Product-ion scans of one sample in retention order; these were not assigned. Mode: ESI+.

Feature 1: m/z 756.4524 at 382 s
**dominant (>50%)** 756.459
**major (20-50%)** 703.118
**minor (5-20%)** 74.079,135.042,203.138,258.871,266.892,341.301,350.083,366.019,374.056,394.064,411.701,413.763,455.289,463.818,521.190,703.409

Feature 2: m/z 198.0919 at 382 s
**dominant (>50%)** 98.978
**minor (5-20%)** 43.055,49.030,70.042,71.953,84.073,117.147,118.031,124.006,124.122,125.052,125.904,126.865,127.918,133.039,134.106,140.095,196.029

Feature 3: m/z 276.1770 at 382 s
**dominant (>50%)** 70.068,74.062,116.073,158.097,175.127
**major (20-50%)** 60.057,115.088,146.086
**minor (5-20%)** 84.046,100.076,102.056,112.094,130.103,144.084,173.100,232.146,259.154,276.178

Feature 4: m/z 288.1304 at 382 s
**dominant (>50%)** 110.075,156.082
**minor (5-20%)** 56.052,57.037,70.066,74.062,83.061,86.099,95.063,100.080,102.095,104.113,106.091,115.091,116.074,173.092,175.127,185.048

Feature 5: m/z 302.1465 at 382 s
**dominant (>50%)** 86.061,143.085
**major (20-50%)** 132.066
**minor (5-20%)** 171.081,245.123
**trace (<5%)** 70.069,110.075,144.069

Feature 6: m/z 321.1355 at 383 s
**dominant (>50%)** 148.048
**major (20-50%)** 86.061,157.065
**minor (5-20%)** 44.051,74.003,84.048,101.075,102.041,128.034,130.053,131.025,132.073,143.085,147.080,174.098,229.043,304.104
**trace (<5%)** 111.062

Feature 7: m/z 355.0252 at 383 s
**dominant (>50%)** 160.064,247.103,295.004,309.018
**major (20-50%)** 70.066,143.090,201.092,265.029,355.023
**minor (5-20%)** 56.049,84.047,141.108,142.080,157.103,195.958,205.001,239.010,251.011

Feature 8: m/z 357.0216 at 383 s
**dominant (>50%)** 160.068,201.096,247.099,297.002,311.012,357.022
**major (20-50%)** 132.066,143.090,157.098,197.962,206.996,229.162,253.010,267.027
**minor (5-20%)** 70.066,72.079,83.061,97.080

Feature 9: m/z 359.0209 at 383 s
**dominant (>50%)** 143.089,160.066,247.096,269.020,298.998,359.022
**major (20-50%)** 132.068,157.098,184.076,201.094,255.003,313.025
**minor (5-20%)** 58.070,70.067,86.063,104.114,162.074,185.088

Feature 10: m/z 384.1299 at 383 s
**dominant (>50%)** 252.083
**trace (<5%)** 136.066,162.083,192.057,206.075,234.067,384.128

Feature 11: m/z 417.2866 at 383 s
**dominant (>50%)** 417.284
**major (20-50%)** 252.083
**minor (5-20%)** 86.100,130.089,189.164
**trace (<5%)** 70.065,84.082,101.068,112.091,116.068,118.086,129.105,147.112,155.084,175.119,258.160,290.180,384.120

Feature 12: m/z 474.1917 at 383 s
**dominant (>50%)** 327.132
**minor (5-20%)** 417.289,474.193
**trace (<5%)** 345.146

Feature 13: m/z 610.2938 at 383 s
**dominant (>50%)** 610.291
**major (20-50%)** 327.135
**minor (5-20%)** 355.086
**trace (<5%)** 151.033,171.083,179.050,180.233,194.991,221.078,233.059,258.114,281.067,303.161,308.114,309.099,352.063,474.196,543.642

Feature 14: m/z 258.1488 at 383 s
**dominant (>50%)** 104.111
**major (20-50%)** 125.004
**minor (5-20%)** 60.083,86.099,166.069,184.080
**trace (<5%)** 71.075,98.989

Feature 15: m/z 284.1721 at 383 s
**dominant (>50%)** 104.110
**major (20-50%)** 70.066
**minor (5-20%)** 86.100,110.073,125.007,184.082,187.116
**trace (<5%)** 43.983,60.084,71.080,89.063,98.986,126.060,136.064,166.065,189.015,210.093

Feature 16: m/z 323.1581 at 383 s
**dominant (>50%)** 84.047,177.038
**major (20-50%)** 126.058,130.057,131.049,138.061
**minor (5-20%)** 74.010,76.040,85.041,92.020,144.072,160.014,168.072,181.068,204.088,231.051,288.088,296.817

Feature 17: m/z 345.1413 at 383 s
**dominant (>50%)** 98.986,102.056,130.057,138.058,177.042,199.023,226.071,244.090,301.152,310.048,328.073
**major (20-50%)** 114.002,142.058,143.035,154.981,163.096,181.994,209.993

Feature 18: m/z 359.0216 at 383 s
**dominant (>50%)** 247.098,313.017,359.019
**major (20-50%)** 132.064,143.090,160.068,184.083,201.092,261.137,269.024,299.000
**minor (5-20%)** 70.067,86.064,116.071,157.101,223.013,240.991,252.996

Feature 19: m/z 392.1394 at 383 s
**dominant (>50%)** 130.053,171.083
**major (20-50%)** 84.911,98.075,142.033,149.034,170.046,245.068,247.094,249.108,282.210
**minor (5-20%)** 42.996,84.056,86.100,89.034,104.095,107.975,119.030

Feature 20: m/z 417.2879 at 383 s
**dominant (>50%)** 417.286
**minor (5-20%)** 86.096,130.089,189.167
**trace (<5%)** 60.083,84.086,102.058,143.159,147.119,183.202,201.128,229.137,245.123,258.148,269.169,287.183,288.212,399.272

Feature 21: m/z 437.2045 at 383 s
**dominant (>50%)** 126.058,217.094,417.292
**major (20-50%)** 200.063,216.108,234.118
**minor (5-20%)** 84.047,87.060,88.046,120.068,130.053,136.044,168.072,175.080,186.085,189.163,199.080,204.102

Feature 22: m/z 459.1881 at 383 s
**dominant (>50%)** 459.186
**minor (5-20%)** 243.101,339.146,358.141,397.183
**trace (<5%)** 70.068,116.073,123.053,143.048,172.116,226.075,234.111,239.066,277.134,312.133,340.125,415.164,441.180

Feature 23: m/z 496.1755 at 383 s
**dominant (>50%)** 496.170
**major (20-50%)** 367.130,459.195
**minor (5-20%)** 339.149,349.126,406.882,441.153,478.164
**trace (<5%)** 146.132,147.012,170.053,184.078,204.201,213.862,226.079,234.111,243.094,278.052

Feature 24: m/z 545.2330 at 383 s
**dominant (>50%)** 327.127
**minor (5-20%)** 41.970,59.019,60.047,129.111,147.087,171.114,185.099,195.052,199.116,203.190,260.200,340.169,344.188,345.149,496.182,527.100,527.332

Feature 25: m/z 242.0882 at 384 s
**dominant (>50%)** 86.098,166.070,184.080
**major (20-50%)** 60.082,104.112,125.004,137.005
**minor (5-20%)** 71.076,106.993,164.998
**trace (<5%)** 80.978,98.988,183.012,242.092

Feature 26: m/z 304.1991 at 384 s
**dominant (>50%)** 184.080
**major (20-50%)** 74.009,84.045,86.099,104.110,125.002,128.039,129.018,130.090,137.002,156.078,201.040
**minor (5-20%)** 60.081,112.080,113.061,155.030,166.078,173.098

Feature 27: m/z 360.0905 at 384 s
**dominant (>50%)** 85.030
**major (20-50%)** 61.029,91.040,97.027,127.043,145.054,163.069
**minor (5-20%)** 53.918,57.071,69.033,73.030,84.088,99.049,106.962,115.068,129.090,130.042,189.100

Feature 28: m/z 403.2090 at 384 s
**dominant (>50%)** 70.067,175.125
**major (20-50%)** 71.069,87.058,91.044,115.088,116.076,129.018,148.068,158.097,159.081,171.120,199.114,229.100,239.092,273.124,288.174,306.148

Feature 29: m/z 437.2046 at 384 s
**dominant (>50%)** 126.060
**major (20-50%)** 204.090,216.108,217.084
**minor (5-20%)** 84.046,120.069,129.070,130.050,138.066,144.067,153.071,168.078,175.076,186.079,200.069,234.118,348.132,403.219

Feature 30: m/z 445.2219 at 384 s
**dominant (>50%)** 73.049,101.075,147.082,186.152,229.141,341.043
**major (20-50%)** 70.067,87.064,110.078,126.058,187.108,189.827,199.072,200.039,205.069,212.112,215.121,217.099

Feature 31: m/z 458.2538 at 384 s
**dominant (>50%)** 458.253
**minor (5-20%)** 70.066,116.074,129.101,156.085,169.103,172.106,197.108,255.151,258.159,308.148,315.199,343.198,361.206,399.199,422.097,422.230,440.129

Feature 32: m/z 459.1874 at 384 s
**dominant (>50%)** 459.189
**minor (5-20%)** 226.077,243.103,339.141,358.138,397.183,441.182
**trace (<5%)** 70.067,123.052,143.036,184.082,197.112,220.087,225.093,239.072,340.125,415.170,442.178

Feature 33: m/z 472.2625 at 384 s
**dominant (>50%)** 459.189,472.264
**major (20-50%)** 70.064,129.108,226.134,241.095,243.105,259.090,274.049,276.126,325.117,358.141,359.213,441.191
**minor (5-20%)** 147.119,148.068,169.138,171.086

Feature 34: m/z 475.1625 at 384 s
**dominant (>50%)** 328.134,475.160
**major (20-50%)** 327.134
**minor (5-20%)** 86.098,129.106,256.889,281.059,308.958,311.083,346.160,472.248
**trace (<5%)** 90.886,122.056,134.044,147.112,157.098,164.933,201.920

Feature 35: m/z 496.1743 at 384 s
**dominant (>50%)** 496.167
**major (20-50%)** 367.130
**minor (5-20%)** 328.137,349.126,350.069,475.176,478.179
**trace (<5%)** 61.078,84.050,117.073,117.920,118.141,156.069,158.868,167.168,170.980,175.093,204.971

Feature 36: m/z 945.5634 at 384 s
**dominant (>50%)** 496.176
**major (20-50%)** 53.990,75.028,88.049,91.914,107.038,148.847,187.946,197.799,203.016,218.087,271.012,330.079,349.121,359.408,368.008,389.967,402.063

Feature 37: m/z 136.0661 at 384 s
**dominant (>50%)** 119.041
**major (20-50%)** 136.066
**minor (5-20%)** 65.018,74.026,82.042,91.059,92.029,94.044,109.019
**trace (<5%)** 41.011,53.022,56.948,64.908,67.031,71.064,72.037,77.016,95.066

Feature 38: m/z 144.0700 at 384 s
**dominant (>50%)** 55.018,70.066,98.061,113.033
**major (20-50%)** 44.045,46.039,56.054,58.065,60.989,80.049,81.052,83.060,84.032,108.083,119.035,126.032,136.071,137.822

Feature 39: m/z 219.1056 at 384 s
**dominant (>50%)** 84.044
**major (20-50%)** 130.053,156.074
**minor (5-20%)** 44.052,55.018,60.066,70.031,72.075,85.029,90.054,95.040,98.979,102.058,106.072,109.079,110.061,114.059,128.072

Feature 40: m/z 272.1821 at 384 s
**dominant (>50%)** 70.067
**major (20-50%)** 116.073
**minor (5-20%)** 60.057,97.077,98.064,112.089,114.059,158.096,175.128,178.994,195.118,213.127,238.130,255.153,272.184
**trace (<5%)** 84.047,100.076,140.995

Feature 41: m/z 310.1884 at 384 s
**dominant (>50%)** 78.019,84.046
**major (20-50%)** 76.023,118.016,130.056,164.023
**minor (5-20%)** 60.990,70.067,77.026,116.017,144.035,146.013,162.028,172.029,181.049,213.131,235.065
**trace (<5%)** 86.048

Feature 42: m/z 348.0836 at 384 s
**dominant (>50%)** 136.064
**minor (5-20%)** 40.961,76.026,78.017,80.977,84.044,97.033,98.988,115.046,118.011,143.053,146.008,164.014,165.000,181.051,210.129,235.074,268.107

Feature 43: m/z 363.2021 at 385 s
**dominant (>50%)** 158.096,361.200,363.204
**major (20-50%)** 70.067,112.092,116.076,175.125,215.121
**minor (5-20%)** 100.052,102.056,115.089,169.065,172.115,173.100,198.096,217.130,343.191,345.193

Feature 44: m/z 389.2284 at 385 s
**dominant (>50%)** 274.203
**major (20-50%)** 175.125,187.116,363.204
**minor (5-20%)** 70.069,71.086,72.081,83.052,122.067,129.063,130.064,141.994,147.111,194.222,215.138,240.141,310.194,372.196

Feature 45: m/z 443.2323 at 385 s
**dominant (>50%)** 116.077,181.104,227.116,310.155
**major (20-50%)** 70.063,171.121,245.123,274.203,314.058,316.783,334.095,426.271,430.862
**minor (5-20%)** 102.056,127.148,136.059,146.027,156.085

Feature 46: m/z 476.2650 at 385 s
**dominant (>50%)** 476.264
**minor (5-20%)** 70.066,74.062,115.089,132.105,136.066,144.041,145.055,149.062,157.043,158.098,181.108,231.115,284.142,328.126,329.140,330.067,458.250

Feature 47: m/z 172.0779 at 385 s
**dominant (>50%)** 82.033
**major (20-50%)** 44.052,56.054,84.082,100.049,126.082,128.043
**minor (5-20%)** 55.051,56.967,67.045,68.052,69.045,71.060,85.041,93.047,96.076,98.061,100.890

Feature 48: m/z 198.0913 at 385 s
**dominant (>50%)** 98.978
**minor (5-20%)** 54.988,68.992,71.953,82.025,95.066,96.040,108.046,109.080,110.038,111.038,115.006,124.019,138.058,153.067,178.875,181.795,189.904

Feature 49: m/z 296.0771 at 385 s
**dominant (>50%)** 46.065,104.108,149.031
**major (20-50%)** 44.048,57.063,59.051,78.987,86.099,87.044,90.959,98.979,124.095,142.100,157.045,190.036,194.963,214.047,223.992

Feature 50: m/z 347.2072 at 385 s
**dominant (>50%)** 84.083,129.106,130.090,147.116
**major (20-50%)** 44.050,60.045,70.067,86.064,128.074,181.034,183.082,216.143,234.157,269.169,329.194,347.212
**minor (5-20%)** 76.024,112.085

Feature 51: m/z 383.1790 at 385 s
**dominant (>50%)** 227.065,305.131,323.148,366.164
**major (20-50%)** 63.000,72.076,86.098,104.111,109.079,116.064,130.060,136.079,142.040,171.077,179.097,183.089,183.815,192.064

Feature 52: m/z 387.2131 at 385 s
**dominant (>50%)** 123.060,387.213
**major (20-50%)** 70.068,134.036,136.066,203.150,217.005,258.071,300.126,308.138,312.071,314.890,346.055
**minor (5-20%)** 142.035,144.139,145.052,155.026,157.043

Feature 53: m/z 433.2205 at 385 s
**dominant (>50%)** 433.225
**major (20-50%)** 175.123,241.095,273.131
**minor (5-20%)** 67.919,68.045,70.066,71.088,74.065,88.040,89.993,109.101,116.076,158.098,255.120,278.129,387.213,398.169

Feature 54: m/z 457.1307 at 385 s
**dominant (>50%)** 439.118
**major (20-50%)** 359.157,421.107
**minor (5-20%)** 43.006,70.069,81.034,99.049,110.075,156.085,243.096,279.114,323.123,341.129,377.163,396.111,397.099,414.114,433.234

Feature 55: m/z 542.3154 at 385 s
**dominant (>50%)** 136.067,244.180,524.110
**major (20-50%)** 54.022,70.048,100.101,161.136,185.090,223.095,226.168,227.073,249.233,254.169,300.136,301.196,301.377,312.093,314.033

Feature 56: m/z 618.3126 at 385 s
**dominant (>50%)** 258.119
**major (20-50%)** 361.195,542.328
**minor (5-20%)** 53.920,55.067,71.909,86.078,169.105,179.076,197.169,246.101,247.881,250.777,261.164,266.965,287.311,304.366,305.168

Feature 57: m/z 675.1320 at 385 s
**dominant (>50%)** 368.035
**major (20-50%)** 258.121,528.291,546.065,636.891,657.120
**minor (5-20%)** 165.182,189.123,189.968,289.794,292.999,293.719,306.047,306.672,307.682,346.013,347.267,348.076

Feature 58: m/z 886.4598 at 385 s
**dominant (>50%)** 886.471
**major (20-50%)** 368.035,675.117
**minor (5-20%)** 82.912,85.914,170.057,188.957,220.066,288.730,303.995,310.749,324.041,330.910,410.447,437.483,451.891,514.269,625.279

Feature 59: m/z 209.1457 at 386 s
**dominant (>50%)** 84.083,86.102
**major (20-50%)** 60.084,67.054,69.076,85.068
**minor (5-20%)** 41.049,43.004,44.052,46.917,70.033,79.096,79.929,88.042,98.029,103.965,115.047,124.084

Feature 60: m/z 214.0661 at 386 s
**dominant (>50%)** 70.067
**major (20-50%)** 56.965,71.070,82.982,86.096,95.059,108.970,123.064,166.098,209.175
**minor (5-20%)** 66.987,69.055,72.081,83.920,110.064,110.961,112.964,116.080

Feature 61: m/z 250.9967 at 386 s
**dominant (>50%)** 223.984
**major (20-50%)** 130.055,196.970
**minor (5-20%)** 41.038,59.050,70.067,84.047,98.064,124.077,128.080,141.178,205.124,216.108,250.997
**trace (<5%)** 69.035,77.994,81.038,82.066

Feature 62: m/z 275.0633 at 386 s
**dominant (>50%)** 113.002
**minor (5-20%)** 70.068,81.038,84.082,94.991,109.030,176.065
**trace (<5%)** 57.911,76.044,86.099,88.041,98.096,99.059,104.107,105.100,110.079,125.077,128.048

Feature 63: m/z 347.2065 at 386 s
**dominant (>50%)** 84.083,129.108,130.089,147.121
**major (20-50%)** 60.046,234.152,311.185,329.191
**minor (5-20%)** 44.051,95.067,98.985,101.112,112.040,113.008,155.084,156.069,218.158,347.204

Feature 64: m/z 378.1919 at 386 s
**dominant (>50%)** 223.116
**minor (5-20%)** 70.068,84.082,130.089,134.099,135.084,188.102,195.112,232.086
**trace (<5%)** 68.944,86.056,94.038,98.024,99.050,110.072,114.054,124.059,125.074

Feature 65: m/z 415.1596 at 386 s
**dominant (>50%)** 415.161
**major (20-50%)** 295.110
**minor (5-20%)** 123.055,127.088,143.038,195.052,212.073,220.084,223.118,225.089,226.077,243.101,370.206
**trace (<5%)** 124.047,126.062,138.923,146.863,147.087

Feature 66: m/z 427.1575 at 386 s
**dominant (>50%)** 130.052,136.062,250.107,415.164
**major (20-50%)** 84.050,97.031,298.114,299.097,427.162
**minor (5-20%)** 78.975,110.119,114.011,120.072,129.108,151.100,155.150,163.044,164.807

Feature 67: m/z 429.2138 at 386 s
**dominant (>50%)** 70.066
**major (20-50%)** 231.109,314.150
**minor (5-20%)** 103.007,116.077,135.090,136.066,137.072,153.071,158.850,167.948,171.130,181.109,183.164,196.083,199.116,250.107,296.142

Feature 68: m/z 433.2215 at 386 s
**dominant (>50%)** 433.222
**major (20-50%)** 175.123
**minor (5-20%)** 70.068,112.091,116.076,158.102,171.118,255.124,273.120,398.183,415.216
**trace (<5%)** 48.906,60.057,73.076,83.908,85.036,92.966,99.049

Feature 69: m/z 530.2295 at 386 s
**dominant (>50%)** 530.228
**minor (5-20%)** 47.006,112.091,116.068,147.046,158.068,165.918,166.047,167.850,175.125,177.051,204.088,309.118,374.061,388.983,410.174,429.180,433.219

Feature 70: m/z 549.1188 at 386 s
**dominant (>50%)** 243.052
**minor (5-20%)** 101.880,113.984,127.061,127.938,140.015,142.028,168.027,170.106,197.045,225.039,245.066,287.052,295.105,305.052,374.058,384.081,530.234

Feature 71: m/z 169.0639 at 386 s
**dominant (>50%)** 96.047,134.063
**major (20-50%)** 124.083,152.076
**minor (5-20%)** 54.038,57.069,68.049,69.059,77.039,78.036,79.015,80.050,81.059,95.060,98.054,99.073,100.084,104.861

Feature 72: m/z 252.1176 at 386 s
**dominant (>50%)** 84.044,98.064,188.096,206.109
**major (20-50%)** 68.052,69.037,86.062,87.044,102.058,104.078,114.062,128.072,130.056,151.863,152.076,170.086,196.066,207.880

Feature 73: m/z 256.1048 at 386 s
**dominant (>50%)** 86.096,104.110,125.003
**major (20-50%)** 45.034,60.084,123.055,124.064,166.067,184.074
**minor (5-20%)** 43.009,52.040,57.034,70.037,71.074,89.059,98.986,116.059,133.103

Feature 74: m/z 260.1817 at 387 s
**dominant (>50%)** 70.066
**major (20-50%)** 46.065,98.978,104.111
**minor (5-20%)** 71.063,72.083,88.089,105.114,106.114,112.088,115.089,116.077,125.000,156.074,172.114,173.101,198.094,260.184

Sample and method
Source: Homo sapiens
Acquired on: ABI Sciex 6600 TripleTOF
Preparation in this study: Cells extracted with acetonitrile:methanol:water 2:2:1 with labeled internal standards, homogenized, sonicated, dried, reconstituted in 50% acetonitrile; HILIC (BEH Amide) UPLC with TripleTOF 6600 IDA, positive mode.
Study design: Untargeted metabolomics of MCF-7 breast cancer cells comparing control cells with YEATS4 knockdown cells. The study tests how this histone crotonylation reader affects fatty acid metabolism. Pooled QC samples were also run.
Material: breast cancer cells
Genotype: wild type
Strain: MCF-7
Run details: chromatography: Reversed phase; ACQUITY UPLC BEH Amide (100 x 2.1mm,1.7um)
Data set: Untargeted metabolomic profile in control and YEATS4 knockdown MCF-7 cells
